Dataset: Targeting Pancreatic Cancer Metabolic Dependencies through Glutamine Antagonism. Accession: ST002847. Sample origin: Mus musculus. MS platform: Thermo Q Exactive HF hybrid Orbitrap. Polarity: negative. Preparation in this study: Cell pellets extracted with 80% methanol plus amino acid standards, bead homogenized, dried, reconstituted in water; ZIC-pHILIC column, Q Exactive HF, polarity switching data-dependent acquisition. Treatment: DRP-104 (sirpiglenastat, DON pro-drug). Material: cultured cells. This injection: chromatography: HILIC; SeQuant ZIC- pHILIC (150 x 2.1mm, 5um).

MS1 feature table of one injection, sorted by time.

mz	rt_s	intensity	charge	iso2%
164.1095	405	6.8e4	-	-
121.8959	405	5.6e4	-	-
78.0383	405	5.2e4	-	-
78.0273	405	4.3e4	-	-
174.0575	405	3.7e4	-	-
244.0590	405	3.5e4	-	-
122.0234	405	3.4e4	-	-
200.0555	407	1.9e5	-	-
409.1433	407	1.4e5	1	-
121.9171	407	7.7e4	-	-
121.9393	407	5.8e4	-	-
78.0162	407	5.7e4	-	-
78.0388	407	5.4e4	-	-
112.0157	407	5.1e4	-	-
82.0286	407	3.9e4	-	-
243.1297	408	1.9e5	1	-
78.0154	408	5.6e4	-	-
152.0343	408	4.3e4	-	-
157.1224	408	3.6e4	-	-
121.9177	410	6.7e4	-	-
156.0742	410	5.7e4	-	-
157.0492	410	3.6e4	-	-
93.0175	410	3.3e4	-	-
78.0276	410	3.1e4	-	-
173.0946	411	1.5e5	-	-
147.0440	411	1.5e5	-	-
166.0923	411	7.5e4	-	-
174.1392	411	7.3e4	-	-
373.0817	411	4.7e4	-	-
413.1664	411	4.7e4	-	-
78.0157	411	4.4e4	-	-
178.0169	411	4.0e4	-	-
383.0751	411	3.9e4	-	-
425.0117	411	3.9e4	-	-
106.0396	411	3.4e4	-	-
136.9899	411	3.0e4	-	-
121.9178	413	6.2e4	-	-
121.9408	413	5.7e4	-	-
417.1626	413	5.5e4	-	-
121.8964	413	5.4e4	-	-
78.0393	413	5.1e4	-	-
78.0280	413	4.4e4	-	-
78.0174	413	3.2e4	-	-
78.0165	413	2.8e4	-	-
164.0321	414	1.1e5	-	-
165.9783	414	5.3e4	-	-
401.0812	414	4.9e4	-	-
121.9198	414	3.8e4	-	-
157.0499	414	2.8e4	-	-
127.9831	415	9.4e4	-	-
174.0557	415	6.9e4	-	-
78.0150	415	4.5e4	-	-
136.0269	415	3.9e4	-	-
78.0261	415	3.9e4	-	-
404.1295	416	4.4e4	1	-
78.0264	416	3.7e4	-	-
487.6612	416	3.1e4	-	-
199.0367	418	1.0e5	-	-
121.8942	418	4.8e4	-	-
121.9390	418	4.5e4	-	-
199.0715	418	3.9e4	-	-
443.1051	418	3.7e4	-	-
128.0348	419	9.6e4	-	-
166.0915	419	8.4e4	-	-
110.9982	419	5.2e4	-	-
164.0341	419	4.2e4	-	-
91.0364	419	3.9e4	-	-
110.0236	419	3.2e4	-	-
315.0328	419	2.8e4	-	-
157.1221	420	3.3e4	-	-
293.0508	421	1.2e5	1	-
346.1180	421	1.0e5	-	-
223.9628	421	3.8e4	-	-
78.0405	421	3.2e4	-	-
121.9207	421	3.1e4	-	-
78.0288	421	2.8e4	-	-
135.0014	423	1.7e5	-	-
203.1027	423	3.1e4	-	-
89.0380	424	1.3e5	-	-
166.0142	424	8.2e4	-	-
324.0737	424	4.4e4	-	-
121.9416	424	3.1e4	-	-
89.0389	425	1.2e5	-	-
127.9825	425	9.8e4	-	-
94.9625	425	7.1e4	-	-
91.0050	425	3.8e4	-	-
78.0393	425	3.7e4	-	-
135.0590	426	9.0e4	-	-
129.0122	426	6.4e4	-	-
286.0296	426	4.2e4	-	-
121.9398	426	4.1e4	-	-
197.0047	426	2.8e4	-	-
91.0232	426	2.7e4	-	-
173.0446	428	2.8e4	-	-
121.9156	429	4.9e4	-	-
78.0142	429	3.1e4	-	-
121.9373	430	4.1e4	-	-
121.8932	430	4.0e4	-	-
78.0145	430	3.7e4	-	-
78.0260	430	3.5e4	-	-
189.0566	431	6.7e4	-	-
146.0450	431	5.7e4	-	-
78.0370	431	4.1e4	-	-
91.0547	431	2.9e4	-	-
121.9138	431	2.8e4	-	-
94.9963	433	8.5e4	-	-
187.0409	433	6.5e4	-	-
186.1124	434	1.3e5	1	-
166.0926	434	8.9e4	-	-
146.0444	434	6.4e4	-	-
78.0261	434	3.1e4	-	-
95.9787	435	8.5e4	-	-
377.1408	435	3.4e4	-	-
127.8964	435	3.0e4	-	-
106.0397	437	7.1e4	-	-
121.8927	437	4.0e4	-	-
203.8339	437	3.9e4	-	-
130.0587	438	1.8e5	-	-
270.9746	438	6.9e4	-	-
288.9851	438	2.9e4	-	-
487.6600	438	2.9e4	-	-
137.1319	439	7.9e4	-	-
169.0972	440	1.6e5	-	-
78.0149	440	4.1e4	-	-
94.9958	442	8.7e4	-	-
78.0380	442	3.9e4	-	-
241.1072	442	3.4e4	-	-
172.0601	442	2.7e4	-	-
127.9825	443	1.0e5	-	-
94.9624	443	8.7e4	-	-
136.0999	443	7.9e4	-	-
205.8313	443	6.9e4	-	-
206.0459	443	6.4e4	-	-
190.0500	443	4.8e4	-	-
121.9380	443	4.6e4	-	-
91.0049	443	3.8e4	-	-
111.0076	443	3.8e4	-	-
89.0409	443	3.6e4	-	-
229.0817	443	2.9e4	-	-
173.9569	443	2.6e4	-	-
78.0376	444	3.8e4	-	-
225.9076	444	3.7e4	-	-
339.0968	444	2.8e4	-	-
89.0386	445	1.3e5	-	-
203.8334	445	6.5e4	-	-
111.0075	445	4.1e4	-	-
235.0384	445	3.7e4	-	-
242.1752	445	3.0e4	-	-
132.8666	447	1.5e5	-	-
134.8641	447	9.3e4	-	-
137.1328	447	9.2e4	-	-
166.0151	447	8.9e4	-	-
185.0809	447	4.3e4	-	-
195.9989	447	3.7e4	-	-
121.8943	447	3.5e4	-	-
121.9388	447	3.4e4	-	-
168.0492	448	1.0e5	-	-
137.0748	448	7.6e4	-	-
232.9235	448	3.7e4	-	-
207.8289	448	2.7e4	-	-
140.0704	449	9.2e4	-	-
89.0412	449	4.3e4	-	-
127.8961	449	3.9e4	-	-
166.0914	452	7.9e4	-	-
121.9163	452	5.3e4	-	-
78.0152	452	4.0e4	-	-
78.0265	452	3.1e4	-	-
128.0599	453	1.6e5	-	-
301.9994	453	7.5e4	-	-
94.9959	453	7.3e4	-	-
94.9622	453	6.2e4	-	-
89.0382	453	4.9e4	-	-
121.8918	453	4.1e4	-	-
78.0364	453	3.7e4	-	-
78.0135	453	3.4e4	-	-
487.6591	455	3.8e4	-	-
121.9179	455	3.7e4	-	-
358.0914	455	3.7e4	-	-
266.9922	456	1.7e5	-	-
478.1596	456	1.0e5	1	-
121.9381	456	4.9e4	-	-
165.9785	456	3.1e4	-	-
121.9140	456	2.8e4	-	-
535.1521	457	1.6e5	1	-
557.1340	457	7.1e4	1	-
78.0372	457	4.5e4	-	-
339.1220	457	4.2e4	1	-
78.0259	457	3.4e4	-	-
121.9370	457	3.3e4	-	-
306.0569	457	3.1e4	-	-
279.0588	457	2.8e4	-	-
396.1145	458	1.3e5	1	-
217.0824	458	5.0e4	-	-
78.0145	458	4.4e4	-	-
121.8927	458	3.8e4	-	-
78.0263	458	3.6e4	-	-
247.0924	458	2.8e4	-	-
92.0240	460	9.7e4	-	-
418.0966	460	7.8e4	-	-
121.9162	461	7.5e4	-	-
150.0163	461	6.3e4	-	-
78.0277	461	3.7e4	-	-
165.9778	462	4.6e4	-	-
543.1376	462	3.2e4	1	-
411.1252	462	3.0e4	-	-
352.0498	464	1.9e5	1	-
268.0700	464	1.4e5	-	-
137.0745	464	7.0e4	-	-
78.0373	464	6.1e4	-	-
135.0019	465	8.6e4	-	-
121.9386	465	6.3e4	-	-
78.0378	465	5.8e4	-	-
78.0264	465	4.4e4	-	-
91.0053	465	4.0e4	-	-
103.0385	465	3.0e4	-	-
135.0010	466	7.5e4	-	-
78.0149	466	6.2e4	-	-
121.8939	466	5.7e4	-	-
152.9184	466	5.5e4	-	-
78.0257	466	5.2e4	-	-
157.1224	466	3.6e4	-	-
143.1062	466	3.1e4	-	-
598.1476	466	3.1e4	-	-
313.9300	466	3.0e4	-	-
185.0814	466	2.7e4	-	-
130.1124	468	1.8e5	-	-
137.0738	468	8.6e4	-	-
121.9172	468	7.2e4	-	-
121.8956	468	5.5e4	-	-
78.0159	468	4.7e4	-	-
78.0274	468	4.1e4	-	-
146.9322	468	3.3e4	-	-
157.1225	468	3.3e4	-	-
130.0586	469	1.8e5	1	-
150.9198	469	1.5e5	-	-
136.0997	469	7.1e4	-	-
152.9178	469	5.6e4	-	-
266.9959	470	1.7e5	-	-
121.9162	470	7.4e4	-	-
121.8947	470	6.2e4	-	-
78.0153	470	5.3e4	-	-
78.0380	470	5.0e4	-	-
137.1326	472	8.8e4	-	-
121.9395	472	5.4e4	-	-
166.0912	473	7.0e4	-	-
94.9959	473	6.5e4	-	-
78.0267	473	4.2e4	-	-
91.0363	473	3.8e4	-	-
143.0448	473	3.5e4	-	-
150.0158	474	5.0e4	-	-
213.0120	475	1.3e5	-	-
106.0397	475	1.1e5	-	-
78.0383	475	3.5e4	-	-
121.9414	475	3.2e4	-	-
146.9332	475	2.8e4	-	-
128.0598	477	1.3e5	-	-
94.9622	477	7.0e4	-	-
143.0453	477	3.3e4	-	-
165.9783	478	4.1e4	-	-
233.0770	478	3.2e4	-	-
301.9994	478	2.8e4	-	-
94.9962	479	7.7e4	-	-
235.9526	479	4.9e4	-	-
212.9869	479	3.4e4	-	-
78.0389	479	3.3e4	-	-
187.0720	482	2.7e4	-	-
132.8666	483	1.7e5	-	-
229.0066	483	5.1e4	-	-
187.0711	483	3.1e4	-	-
134.8641	487	9.8e4	-	-
94.9960	487	9.1e4	-	-
166.0920	487	8.3e4	-	-
89.0413	487	4.4e4	-	-
111.0187	487	3.1e4	-	-
126.0438	487	2.7e4	-	-
159.0402	488	7.1e4	-	-
121.9184	488	3.8e4	-	-
153.0533	488	3.6e4	-	-
121.8966	488	3.0e4	-	-
322.0078	490	7.1e4	-	-
154.0224	490	4.7e4	-	-
156.0520	490	3.7e4	-	-
192.0330	490	3.3e4	-	-
78.0165	490	2.9e4	-	-
328.0217	491	9.8e4	-	-
225.0635	491	5.4e4	-	-
154.0212	491	4.5e4	-	-
414.1688	491	3.7e4	1	-
121.9403	491	3.3e4	-	-
156.0527	491	3.2e4	-	-
78.0391	491	3.1e4	-	-
216.8292	491	2.7e4	-	-
74.0236	492	1.2e5	-	-
146.0125	492	6.4e4	-	-
146.0763	492	6.0e4	-	-
111.0074	492	4.1e4	-	-
227.9055	492	3.9e4	-	-
149.0460	492	3.6e4	-	-
148.0096	492	3.2e4	-	-
116.0340	493	1.3e5	-	-
121.9185	493	3.8e4	-	-
259.1292	493	3.6e4	-	-
136.8614	493	2.8e4	-	-
121.9410	493	2.8e4	-	-
209.0229	495	9.8e4	-	-
147.0480	495	6.4e4	-	-
256.0930	495	4.3e4	-	-
195.9989	495	3.6e4	-	-
121.8969	495	3.1e4	-	-
241.1072	495	2.6e4	-	-
169.0974	496	1.0e5	-	-
98.0234	496	8.1e4	-	-
225.9077	496	5.0e4	-	-
127.9834	497	6.9e4	-	-
146.0775	497	5.4e4	-	-
78.0164	497	3.0e4	-	-
170.0198	498	9.4e4	-	-
89.0415	498	5.6e4	-	-
146.0132	498	5.4e4	-	-
173.9567	498	4.7e4	-	-
165.9785	498	3.6e4	-	-
121.9398	498	2.9e4	-	-
339.0968	498	2.8e4	-	-
224.8026	498	2.6e4	-	-
206.0459	500	7.8e4	-	-
217.8350	500	4.5e4	-	-
377.1409	500	2.9e4	-	-
78.0169	500	2.9e4	-	-
215.8368	501	1.2e5	-	-
174.9538	501	3.3e4	-	-
140.0705	502	1.1e5	-	-
185.0212	502	4.3e4	-	-
78.0394	502	2.7e4	-	-
121.9192	504	3.7e4	-	-
102.0183	505	4.0e4	-	-
127.9826	506	9.8e4	-	-
94.9626	506	9.7e4	-	-
166.0144	506	8.8e4	-	-
124.9901	506	4.0e4	-	-
91.0051	506	3.5e4	-	-
170.0158	507	3.4e4	-	-
283.0772	507	2.6e4	-	-
242.0774	509	1.3e5	1	-
391.1459	509	8.8e4	1	-
232.9238	510	7.2e4	-	-
170.0971	510	4.1e4	-	-
414.1261	510	3.1e4	-	-
142.0497	511	7.1e4	-	-
199.0368	511	7.0e4	-	-
195.9993	511	4.3e4	-	-
154.0566	511	4.0e4	-	-
321.0554	511	4.0e4	-	-
363.1025	513	1.1e5	1	-
116.9332	513	7.9e4	-	-
359.0995	513	3.4e4	-	-
222.0972	513	3.1e4	-	-
164.0320	514	9.8e4	-	-
97.0282	514	7.5e4	-	-
150.9920	514	6.3e4	-	-
121.9199	514	4.3e4	-	-
121.9420	514	3.4e4	-	-
94.9958	515	9.3e4	-	-
142.0497	515	5.9e4	-	-
381.1438	515	4.9e4	-	-
157.1223	515	2.9e4	-	-
166.0915	517	8.1e4	-	-
170.0958	517	4.5e4	-	-
78.0174	519	3.0e4	-	-
248.9240	519	2.7e4	-	-
94.9963	520	1.0e5	-	-
166.0926	520	8.5e4	-	-
75.0076	520	4.0e4	-	-
78.0395	520	2.8e4	-	-
151.0592	522	6.1e4	-	-
89.0414	522	5.7e4	-	-
78.0403	523	3.3e4	-	-
172.0233	523	3.1e4	-	-
143.0765	525	9.3e4	-	-
78.0176	525	3.8e4	-	-
121.8982	525	3.5e4	-	-
135.0292	525	2.7e4	-	-
166.0146	526	7.6e4	-	-
78.0295	526	3.2e4	-	-
75.0076	526	2.9e4	-	-
121.9437	527	3.7e4	-	-
310.0346	527	3.7e4	-	-
78.0403	527	3.0e4	-	-
233.0136	529	1.4e5	-	-
127.9830	529	1.3e5	-	-
91.0051	529	4.0e4	-	-
78.0290	529	3.3e4	-	-
78.0409	529	3.2e4	-	-
121.9209	530	6.6e4	-	-
121.9426	530	4.7e4	-	-
78.0179	530	4.2e4	-	-
164.0710	530	3.5e4	-	-
121.8975	530	3.3e4	-	-
331.0536	530	2.7e4	-	-
101.0342	532	1.1e5	-	-
89.0414	532	5.8e4	-	-
